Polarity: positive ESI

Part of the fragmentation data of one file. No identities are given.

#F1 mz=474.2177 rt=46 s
over 50%: m/z 86.0964 132.1020
up to 10%: m/z 69.0699

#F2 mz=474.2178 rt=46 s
over 50%: m/z 86.0964 132.1020

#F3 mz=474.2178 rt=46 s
over 50%: m/z 86.0964 132.1020

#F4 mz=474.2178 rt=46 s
over 50%: m/z 86.0965
10 to 50%: m/z 132.1021

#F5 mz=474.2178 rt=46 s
over 50%: m/z 86.0964 132.1020

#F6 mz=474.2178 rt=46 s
over 50%: m/z 86.0964 132.1020

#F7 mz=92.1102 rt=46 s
over 50%: m/z 92.1103
10 to 50%: m/z 47.0532 74.0867
up to 10%: m/z 44.0486 46.0643

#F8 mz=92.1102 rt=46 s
over 50%: m/z 92.1103
10 to 50%: m/z 47.0532 74.0867
up to 10%: m/z 46.0643

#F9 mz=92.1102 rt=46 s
over 50%: m/z 92.1102
10 to 50%: m/z 47.0532
up to 10%: m/z 46.0643 74.0867

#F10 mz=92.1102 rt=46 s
over 50%: m/z 92.1102
10 to 50%: m/z 47.0532

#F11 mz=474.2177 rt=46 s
over 50%: m/z 132.1020
10 to 50%: m/z 86.0964

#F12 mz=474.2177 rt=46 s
over 50%: m/z 132.1020
10 to 50%: m/z 86.0965
